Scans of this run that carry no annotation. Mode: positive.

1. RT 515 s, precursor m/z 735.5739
620.5980 | 19; 591.5400 | 20; 381.2858 | 50; 380.2849 | 225; 379.2829 | 999; 378.9649 | 15; 378.3354 | 24; 325.2117 | 24; 289.6812 | 16; 185.0782 | 20; 184.0746 | 353; 138.0566 | 15; 124.1060 | 14; 86.0975 | 14

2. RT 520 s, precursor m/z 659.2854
659.2858 | 999; 381.2899 | 101; 314.2740 | 95; 264.2727 | 116; 236.0149 | 99; 203.0512 | 99; 184.0714 | 156; 164.9359 | 84; 136.0606 | 99; 135.1131 | 81; 135.0854 | 92; 123.1214 | 123; 111.0805 | 80; 84.0449 | 84

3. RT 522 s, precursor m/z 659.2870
659.2870 | 999; 583.2588 | 96; 582.2499 | 113; 393.0784 | 86; 392.1292 | 84; 391.1647 | 94; 264.1088 | 80; 255.0838 | 80; 247.2179 | 90; 228.9410 | 78; 197.1157 | 78; 188.9413 | 84; 176.0615 | 87; 97.0559 | 90

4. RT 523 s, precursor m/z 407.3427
407.3430 | 999; 364.1065 | 90; 327.7249 | 109; 284.2963 | 96; 264.2723 | 138; 250.2496 | 97; 202.1119 | 85; 195.0946 | 161; 184.0718 | 202; 182.1052 | 85; 182.0841 | 330; 166.9871 | 102; 155.0111 | 88; 96.0831 | 97

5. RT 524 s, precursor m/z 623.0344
623.0320 | 961; 621.2968 | 554; 620.4941 | 412; 558.0078 | 355; 542.0029 | 625; 540.0095 | 478; 475.9936 | 365; 457.9899 | 317; 455.9936 | 402; 442.8937 | 331; 439.4128 | 369; 264.2694 | 999; 159.1065 | 308; 118.0887 | 317

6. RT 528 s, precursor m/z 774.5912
774.5908 | 113; 713.6961 | 94; 604.5466 | 100; 603.5359 | 87; 592.5708 | 151; 411.3764 | 82; 405.0068 | 100; 348.2498 | 84; 264.2693 | 134; 195.1282 | 100; 186.0725 | 82; 185.0796 | 87; 184.0753 | 999; 125.0000 | 82

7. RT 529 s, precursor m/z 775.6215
592.5694 | 111; 496.1845 | 77; 493.3856 | 65; 388.2774 | 88; 385.2759 | 67; 310.3023 | 87; 282.2875 | 62; 265.2764 | 73; 264.2710 | 110; 185.0820 | 78; 184.0747 | 999; 179.0920 | 66; 123.0850 | 62; 111.0826 | 62

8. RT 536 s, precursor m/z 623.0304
623.0320 | 622; 558.0182 | 626; 540.0051 | 999; 522.5980 | 311; 477.9886 | 590; 413.9718 | 479; 340.3489 | 329; 269.9523 | 320; 265.2697 | 426; 264.2661 | 440; 252.2761 | 511; 230.2421 | 373; 184.0740 | 440; 94.0982 | 329

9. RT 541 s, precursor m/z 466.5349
466.5362 | 999; 464.2416 | 122; 408.2174 | 101; 353.2719 | 142; 294.3277 | 118; 278.7365 | 109; 242.2869 | 120; 238.0808 | 105; 221.0873 | 112; 205.9935 | 120; 199.0531 | 111; 190.9331 | 114; 125.0711 | 122; 98.9846 | 105

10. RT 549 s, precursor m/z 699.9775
562.5184 | 76; 447.8190 | 70; 360.2557 | 94; 353.2349 | 69; 301.1949 | 69; 292.1053 | 73; 263.2473 | 78; 244.1585 | 73; 234.1742 | 74; 184.0750 | 999; 176.1373 | 82; 133.0873 | 122; 117.0929 | 118; 116.0820 | 69

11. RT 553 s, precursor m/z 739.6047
736.4204 | 55; 684.4770 | 56; 682.4799 | 98; 620.5983 | 63; 603.5333 | 60; 601.5584 | 70; 601.5189 | 92; 599.5013 | 220; 558.4855 | 112; 382.3033 | 375; 381.2974 | 999; 264.2673 | 63; 185.0796 | 75; 184.0743 | 405

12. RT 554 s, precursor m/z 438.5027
438.5040 | 999; 434.7286 | 74; 400.2170 | 65; 381.0615 | 70; 366.3065 | 84; 364.3877 | 65; 361.6948 | 98; 351.1758 | 98; 246.2316 | 70; 220.1251 | 80; 217.0247 | 67; 186.2213 | 88; 177.0523 | 67; 65.9141 | 69

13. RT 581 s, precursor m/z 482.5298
482.5266 | 332; 480.5504 | 999; 480.1942 | 160; 478.4009 | 158; 465.5185 | 305; 464.5148 | 229; 335.3767 | 163; 255.2828 | 151; 196.0068 | 167; 167.0849 | 142; 151.0791 | 158; 137.0215 | 147; 97.0678 | 160; 85.0282 | 151

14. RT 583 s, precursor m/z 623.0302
623.0268 | 999; 620.3642 | 375; 619.3743 | 364; 604.6033 | 781; 471.8576 | 369; 282.2988 | 343; 265.2675 | 442; 264.2668 | 734; 257.1930 | 364; 256.3044 | 349; 206.1390 | 333; 117.0928 | 395; 99.0815 | 411; 97.1029 | 395

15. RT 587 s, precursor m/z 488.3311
488.3338 | 128; 474.3200 | 182; 473.3876 | 71; 473.3208 | 812; 418.2564 | 194; 417.2551 | 999; 362.1994 | 103; 361.1921 | 659; 352.1594 | 59; 305.1325 | 94; 297.1548 | 61; 219.1762 | 65; 171.1353 | 63; 126.8469 | 64

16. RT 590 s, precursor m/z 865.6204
865.6159 | 999; 862.6476 | 114; 862.5800 | 122; 809.5753 | 168; 605.5544 | 165; 393.2912 | 151; 349.2630 | 108; 296.1925 | 139; 215.1510 | 120; 207.9982 | 122; 184.0767 | 120; 141.1660 | 145; 133.0943 | 124; 117.0916 | 139

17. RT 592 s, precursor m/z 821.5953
821.5948 | 820; 818.6667 | 91; 710.4238 | 88; 697.4656 | 88; 567.0961 | 84; 282.2825 | 82; 266.0153 | 81; 185.0796 | 240; 184.0733 | 999; 177.1184 | 81; 164.0132 | 82; 157.0871 | 97; 146.9806 | 85; 117.0908 | 116

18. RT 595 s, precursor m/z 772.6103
772.6059 | 125; 634.5828 | 131; 627.5219 | 128; 433.2392 | 173; 341.3070 | 146; 291.2162 | 190; 253.2900 | 120; 233.1758 | 200; 185.0795 | 200; 184.0751 | 999; 177.1136 | 120; 175.1353 | 182; 133.0910 | 188; 117.0946 | 351

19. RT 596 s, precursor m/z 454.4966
454.4974 | 999; 452.5164 | 451; 436.4907 | 280; 399.1912 | 153; 392.3184 | 178; 301.1538 | 163; 282.3131 | 170; 255.2871 | 198; 254.2844 | 268; 230.2465 | 163; 226.2504 | 188; 211.2245 | 148; 198.2208 | 158; 115.9620 | 153

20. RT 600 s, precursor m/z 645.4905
645.4888 | 999; 643.5680 | 92; 623.4158 | 76; 433.3201 | 76; 399.2786 | 97; 286.3109 | 79; 282.2775 | 78; 267.9705 | 82; 264.2682 | 122; 262.2550 | 130; 174.0759 | 90; 108.0428 | 91; 98.9866 | 83; 93.0810 | 84

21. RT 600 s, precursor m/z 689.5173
689.5136 | 999; 687.5621 | 146; 687.4610 | 125; 686.4262 | 218; 364.3949 | 119; 313.2283 | 117; 309.2900 | 121; 284.2880 | 123; 264.2707 | 123; 227.9077 | 113; 203.1319 | 115; 142.9407 | 117; 131.0816 | 111; 131.0384 | 111

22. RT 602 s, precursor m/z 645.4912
645.4900 | 999; 643.5336 | 117; 626.5911 | 114; 608.8011 | 123; 546.3700 | 139; 414.2749 | 103; 273.2086 | 103; 264.2642 | 155; 262.2514 | 112; 252.2685 | 128; 191.1446 | 123; 181.0471 | 112; 164.9895 | 101; 120.9682 | 115

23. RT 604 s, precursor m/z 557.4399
557.4395 | 999; 527.6500 | 64; 519.0916 | 84; 501.4275 | 59; 487.4164 | 67; 442.8977 | 57; 369.3635 | 68; 330.3029 | 71; 309.2409 | 58; 297.2678 | 73; 239.0478 | 61; 159.1190 | 64; 138.1055 | 82; 125.0422 | 57

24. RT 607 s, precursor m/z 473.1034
473.0972 | 256; 471.3951 | 145; 471.3328 | 489; 471.1001 | 179; 470.3809 | 353; 361.1919 | 143; 307.1273 | 118; 270.0180 | 134; 224.0381 | 120; 173.1189 | 197; 172.1169 | 999; 117.0585 | 251; 116.0531 | 383; 86.0983 | 152

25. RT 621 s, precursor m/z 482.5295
482.5322 | 650; 480.5498 | 999; 464.5095 | 171; 441.3091 | 256; 284.3463 | 142; 280.2982 | 140; 258.2788 | 343; 255.2900 | 145; 254.2828 | 229; 228.2466 | 151; 173.8424 | 154; 172.1116 | 138; 115.0795 | 134; 97.0715 | 138

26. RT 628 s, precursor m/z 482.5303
482.5264 | 801; 480.5499 | 999; 479.9545 | 117; 465.5190 | 117; 422.4490 | 131; 342.8001 | 117; 336.3605 | 215; 296.3231 | 137; 294.3144 | 125; 256.2634 | 175; 254.2875 | 211; 227.2603 | 141; 226.2544 | 286; 186.9387 | 133

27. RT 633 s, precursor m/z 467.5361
467.5363 | 999; 460.1338 | 88; 429.9945 | 89; 409.6597 | 94; 326.2994 | 215; 322.3473 | 208; 303.0667 | 83; 292.1689 | 86; 280.2081 | 89; 244.2851 | 88; 242.2850 | 214; 231.0992 | 82; 214.2538 | 88; 97.0988 | 143

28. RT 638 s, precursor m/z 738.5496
738.5464 | 999; 736.4482 | 80; 735.5862 | 74; 735.4500 | 189; 619.5364 | 69; 600.5048 | 86; 599.5103 | 100; 551.5059 | 67; 353.2643 | 65; 313.2693 | 102; 287.0479 | 72; 184.0734 | 374; 157.1134 | 64; 105.1083 | 62

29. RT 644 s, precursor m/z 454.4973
454.4968 | 999; 452.5130 | 325; 452.4757 | 332; 437.4900 | 185; 436.4854 | 279; 390.6897 | 122; 299.2313 | 130; 282.3154 | 168; 254.2829 | 176; 227.2567 | 128; 226.2545 | 206; 224.1807 | 122; 214.2483 | 122; 123.0430 | 130

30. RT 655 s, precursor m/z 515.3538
515.3536 | 999; 513.5098 | 128; 512.5250 | 119; 473.2702 | 115; 469.3138 | 137; 458.3620 | 115; 426.8036 | 128; 414.2635 | 112; 381.2040 | 122; 365.1954 | 160; 123.0385 | 122; 120.0907 | 135; 113.1514 | 115; 107.0511 | 117

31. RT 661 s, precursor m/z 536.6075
536.6118 | 493; 534.5530 | 91; 492.5544 | 85; 338.7957 | 69; 336.8192 | 82; 318.7883 | 101; 299.3054 | 116; 284.2898 | 94; 283.2845 | 150; 282.2797 | 999; 281.2970 | 166; 264.2675 | 210; 254.2826 | 108; 132.1076 | 70

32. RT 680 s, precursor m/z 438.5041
438.5042 | 999; 436.3920 | 81; 436.2882 | 110; 397.4261 | 90; 396.4162 | 85; 302.2204 | 106; 284.2932 | 102; 281.0880 | 81; 264.1931 | 96; 217.0773 | 92; 186.2245 | 133; 183.1073 | 85; 176.0670 | 117; 102.0938 | 87

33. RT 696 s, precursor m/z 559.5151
559.5114 | 999; 557.5717 | 120; 556.5601 | 131; 492.9925 | 160; 477.0056 | 134; 469.3162 | 116; 457.2802 | 120; 354.8053 | 113; 268.2665 | 120; 265.2795 | 136; 264.2639 | 162; 222.9829 | 140; 183.0626 | 149; 167.0718 | 134

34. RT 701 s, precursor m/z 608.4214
608.4225 | 999; 606.5265 | 140; 515.9360 | 122; 415.3740 | 144; 399.2553 | 178; 345.9724 | 126; 341.1937 | 130; 320.2653 | 150; 319.0534 | 116; 279.2749 | 120; 275.1478 | 148; 242.2800 | 126; 183.1397 | 118; 153.0943 | 126

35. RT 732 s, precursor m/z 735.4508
735.4518 | 516; 695.4644 | 279; 619.5259 | 762; 598.4924 | 168; 597.4868 | 303; 590.5631 | 192; 575.5112 | 228; 532.0117 | 198; 480.1116 | 171; 363.2846 | 168; 246.2318 | 210; 240.2392 | 201; 208.8855 | 186; 184.0736 | 999

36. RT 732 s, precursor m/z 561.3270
561.3248 | 999; 559.5156 | 866; 559.3811 | 598; 558.2791 | 128; 515.3182 | 294; 462.2360 | 135; 461.2578 | 151; 352.9775 | 125; 310.3143 | 153; 308.0333 | 141; 283.0815 | 138; 139.0793 | 130; 110.0982 | 138; 97.0992 | 143

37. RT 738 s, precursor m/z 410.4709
410.4709 | 999; 388.3987 | 99; 323.2135 | 99; 323.0956 | 102; 319.1629 | 130; 227.1310 | 91; 214.2484 | 99; 189.0398 | 121; 184.8921 | 138; 161.0909 | 108; 158.1551 | 99; 144.1361 | 117; 128.1420 | 121; 112.0336 | 158

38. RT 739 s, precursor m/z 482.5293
482.5333 | 817; 480.5515 | 999; 465.5141 | 131; 464.5155 | 262; 455.8812 | 160; 382.2303 | 123; 296.3333 | 123; 286.3121 | 145; 254.2849 | 366; 240.2720 | 125; 233.1473 | 125; 228.2742 | 133; 140.1432 | 133; 98.1164 | 125

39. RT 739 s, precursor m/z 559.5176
559.5160 | 999; 557.5087 | 294; 557.2740 | 294; 556.6360 | 294; 516.3259 | 446; 309.2938 | 299; 279.1552 | 316; 256.2634 | 367; 175.1373 | 310; 158.9863 | 299; 139.0722 | 327; 132.9867 | 406; 132.1011 | 288; 101.0721 | 333

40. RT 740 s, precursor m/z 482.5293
482.5315 | 961; 480.5515 | 999; 480.4469 | 150; 464.5207 | 163; 295.0793 | 128; 269.2969 | 153; 267.1027 | 128; 258.2818 | 135; 254.2834 | 428; 252.2728 | 270; 244.2954 | 143; 226.2461 | 163; 186.1894 | 143; 126.0893 | 148

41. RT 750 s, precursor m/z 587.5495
587.5466 | 999; 585.5437 | 115; 503.0153 | 105; 475.3332 | 94; 410.7612 | 109; 399.3118 | 125; 359.1747 | 103; 349.3388 | 107; 328.3165 | 98; 284.2672 | 90; 219.0622 | 164; 184.1125 | 98; 175.0483 | 94; 165.0105 | 100

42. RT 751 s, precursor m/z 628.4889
625.6335 | 84; 596.1956 | 119; 585.9645 | 77; 561.5078 | 357; 560.9698 | 65; 560.5033 | 999; 531.3297 | 65; 518.4416 | 69; 488.6962 | 69; 460.1791 | 70; 391.2496 | 65; 371.1665 | 96; 354.9190 | 99; 234.1840 | 101

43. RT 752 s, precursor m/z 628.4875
626.6132 | 206; 561.5040 | 411; 560.4998 | 999; 555.2535 | 162; 437.2066 | 122; 435.2718 | 134; 398.0487 | 145; 397.4382 | 122; 317.2097 | 111; 304.2733 | 109; 281.1249 | 113; 264.1351 | 141; 97.0267 | 120; 93.0773 | 172

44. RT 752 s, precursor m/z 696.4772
696.4688 | 147; 563.4998 | 121; 562.5118 | 211; 561.5502 | 138; 561.5038 | 375; 560.5747 | 138; 560.5029 | 999; 559.7499 | 138; 547.6262 | 121; 487.7332 | 119; 313.3272 | 130; 243.2835 | 134; 193.1205 | 121; 87.0435 | 198

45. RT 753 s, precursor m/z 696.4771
694.4554 | 114; 675.4565 | 95; 565.5681 | 96; 562.5017 | 150; 562.3864 | 112; 561.7125 | 103; 561.5016 | 439; 560.5006 | 999; 496.3576 | 107; 458.9590 | 100; 311.2878 | 95; 157.1394 | 93; 120.9639 | 91; 90.9778 | 93

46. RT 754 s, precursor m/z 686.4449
686.4487 | 417; 684.4081 | 191; 683.5421 | 229; 562.6026 | 288; 562.5001 | 306; 561.4994 | 452; 560.4996 | 999; 318.2158 | 197; 317.2130 | 323; 311.2931 | 179; 219.1587 | 185; 213.0718 | 194; 210.1052 | 179; 205.1058 | 188

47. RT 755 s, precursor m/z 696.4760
694.6252 | 60; 694.4880 | 61; 693.2037 | 70; 592.4186 | 60; 577.5054 | 61; 562.5034 | 178; 561.5018 | 231; 560.4994 | 999; 476.9496 | 57; 441.2054 | 60; 311.2920 | 98; 264.2641 | 62; 156.9899 | 78; 87.0434 | 58

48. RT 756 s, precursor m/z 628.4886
562.5063 | 174; 561.5062 | 414; 560.6099 | 63; 560.5637 | 60; 560.5006 | 999; 458.3497 | 45; 430.2921 | 47; 423.2741 | 46; 397.0176 | 58; 386.2158 | 50; 342.3691 | 48; 221.0873 | 52; 220.9513 | 52; 109.1032 | 61

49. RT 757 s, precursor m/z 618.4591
616.5898 | 337; 615.6274 | 203; 615.5801 | 504; 573.3641 | 303; 562.5212 | 239; 561.5022 | 415; 560.5007 | 999; 296.3060 | 156; 292.2413 | 214; 287.0518 | 164; 264.2741 | 159; 252.1592 | 175; 229.1069 | 145; 149.0921 | 156

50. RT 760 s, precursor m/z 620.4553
618.5942 | 212; 617.4094 | 368; 573.3619 | 256; 562.4953 | 208; 561.5105 | 284; 560.5029 | 999; 356.3795 | 256; 332.9561 | 244; 282.2802 | 208; 281.3010 | 224; 267.2321 | 224; 264.2625 | 228; 155.1793 | 240; 99.0458 | 200

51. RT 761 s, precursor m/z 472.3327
472.3349 | 999; 470.5097 | 384; 469.5412 | 433; 427.3159 | 314; 383.2835 | 307; 360.1760 | 342; 346.3491 | 300; 321.1475 | 307; 262.1483 | 405; 185.0164 | 384; 162.9937 | 461; 156.9972 | 440; 147.0960 | 370; 120.0059 | 384

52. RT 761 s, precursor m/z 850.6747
850.6740 | 999; 847.0812 | 167; 846.5837 | 196; 836.1417 | 128; 807.9990 | 267; 782.5847 | 304; 748.4636 | 145; 526.9386 | 165; 520.1661 | 116; 359.0306 | 131; 223.0782 | 133; 215.0204 | 116; 204.1264 | 116; 184.0796 | 156

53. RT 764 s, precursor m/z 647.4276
647.4371 | 449; 633.6442 | 152; 632.6328 | 451; 630.6243 | 171; 615.6276 | 147; 614.6239 | 173; 612.6041 | 169; 602.8923 | 137; 306.8275 | 188; 282.2789 | 325; 265.2736 | 160; 264.2696 | 999; 233.1749 | 126; 118.0955 | 136

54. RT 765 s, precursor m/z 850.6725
850.6731 | 999; 848.6447 | 95; 786.6483 | 89; 785.5726 | 96; 560.4980 | 89; 553.8588 | 89; 547.3845 | 107; 514.3976 | 84; 480.3468 | 95; 229.1461 | 96; 217.0160 | 98; 216.9216 | 136; 200.8567 | 89; 146.9831 | 87

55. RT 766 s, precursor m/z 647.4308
647.4335 | 275; 633.6370 | 72; 612.8899 | 72; 536.6571 | 70; 331.8588 | 75; 305.0714 | 85; 283.2939 | 77; 283.2822 | 78; 282.2784 | 194; 265.2713 | 152; 264.2687 | 999; 253.2743 | 129; 252.2630 | 91; 211.2046 | 68

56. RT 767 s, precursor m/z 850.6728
850.6725 | 999; 845.4377 | 103; 765.3886 | 109; 717.5509 | 122; 716.5236 | 168; 674.5906 | 212; 670.6081 | 101; 666.4809 | 127; 631.5467 | 98; 599.5051 | 125; 560.5191 | 125; 193.1174 | 133; 129.0594 | 133; 91.1104 | 98

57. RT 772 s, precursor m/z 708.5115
665.4548 | 108; 664.4540 | 547; 663.4554 | 629; 609.3958 | 137; 608.3939 | 418; 607.3925 | 999; 553.3336 | 83; 552.3359 | 548; 551.3289 | 873; 497.2697 | 87; 496.2713 | 265; 495.2668 | 659; 439.2035 | 165; 184.0736 | 81

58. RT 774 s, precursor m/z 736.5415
734.9775 | 469; 619.5307 | 695; 619.3427 | 492; 618.5354 | 437; 614.7062 | 578; 607.3809 | 773; 597.4863 | 945; 560.4900 | 453; 538.9981 | 437; 463.3555 | 437; 277.0698 | 445; 184.0724 | 999; 183.9069 | 508; 164.0071 | 671

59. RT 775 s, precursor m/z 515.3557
515.3533 | 999; 513.5175 | 161; 512.5245 | 105; 471.2625 | 120; 469.3625 | 101; 469.3121 | 116; 443.2832 | 137; 412.2722 | 137; 411.2961 | 107; 381.7911 | 103; 363.7921 | 116; 311.2966 | 96; 286.9944 | 111; 253.1385 | 94

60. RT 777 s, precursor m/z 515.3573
515.3549 | 999; 513.5322 | 100; 513.3809 | 131; 513.3363 | 118; 512.5504 | 107; 512.5235 | 157; 469.3186 | 102; 454.6725 | 111; 436.3923 | 126; 330.3251 | 120; 319.0072 | 122; 281.1716 | 122; 256.2617 | 135; 117.9572 | 124

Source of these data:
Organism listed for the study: Homo sapiens
Mass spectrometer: maXis
Preparation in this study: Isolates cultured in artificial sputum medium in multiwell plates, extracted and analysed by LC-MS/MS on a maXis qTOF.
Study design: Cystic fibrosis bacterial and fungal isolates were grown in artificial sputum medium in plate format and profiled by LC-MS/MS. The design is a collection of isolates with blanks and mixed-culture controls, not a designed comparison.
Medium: artificial sputum medium
Material: culture
Study: CF Strains ASM Media
